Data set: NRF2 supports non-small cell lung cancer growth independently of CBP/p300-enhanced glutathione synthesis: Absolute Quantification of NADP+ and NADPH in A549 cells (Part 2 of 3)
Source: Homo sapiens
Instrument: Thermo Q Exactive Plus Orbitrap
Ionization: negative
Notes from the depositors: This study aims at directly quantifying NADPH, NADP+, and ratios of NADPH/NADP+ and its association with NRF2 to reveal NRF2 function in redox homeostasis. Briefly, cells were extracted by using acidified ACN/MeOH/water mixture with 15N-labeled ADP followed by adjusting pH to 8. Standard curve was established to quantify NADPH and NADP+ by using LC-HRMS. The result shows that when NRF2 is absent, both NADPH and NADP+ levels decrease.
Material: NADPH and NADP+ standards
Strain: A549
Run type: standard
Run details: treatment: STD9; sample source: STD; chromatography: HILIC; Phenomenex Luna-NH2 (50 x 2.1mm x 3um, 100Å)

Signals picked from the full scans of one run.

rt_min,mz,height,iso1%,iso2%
11.23,216.986,4.9e4,-,-
11.23,141.033,3.4e4,-,-
11.24,76.970,3.7e5,-,-
11.24,172.080,6.9e4,-,-
11.24,141.030,4.5e4,-,-
11.25,156.944,1.1e6,-,-
11.25,60.020,5.1e4,-,-
11.25,172.966,6.8e4,-,-
11.26,132.982,3.8e5,-,-
11.26,172.969,2.6e4,-,-
11.28,156.944,9.8e5,-,-
11.28,172.081,8.7e4,-,-
11.28,94.981,1.3e6,-,-
11.28,76.970,4.0e5,-,-
11.29,202.029,2.7e4,-,-
11.29,141.012,4.2e5,-,-
11.29,154.942,1.0e5,-,-
11.29,172.952,7.4e4,-,-
11.30,156.057,1.4e6,-,-
11.30,73.030,5.2e5,-,-
11.30,99.007,3.3e5,-,-
11.31,68.996,1.5e5,-,-
11.32,141.012,3.8e5,-,-
11.32,410.083,7.8e4,-,-
11.32,217.027,2.6e4,-,-
11.33,173.961,3.2e4,-,-
11.34,76.970,3.7e5,-,-
11.37,172.966,7.5e4,-,-
11.37,172.101,2.7e4,-,-
11.39,599.300,2.5e5,36,-
11.39,539.278,1.4e5,-,-
11.39,73.030,5.5e5,-,-
11.39,132.982,4.0e5,-,-
11.40,172.966,6.6e4,-,-
11.41,94.981,1.3e6,-,-
11.41,76.970,4.0e5,-,-
11.41,309.171,3.9e4,-,-
11.42,141.012,4.0e5,-,-
11.43,132.982,3.3e5,-,-
11.44,61.021,6.9e4,-,-
11.45,172.082,1.5e5,-,-
11.46,141.031,4.7e4,-,-
11.47,73.030,5.1e5,-,-
11.47,76.970,3.9e5,-,-
11.48,94.981,1.2e6,-,-
11.49,99.007,3.7e5,-,-
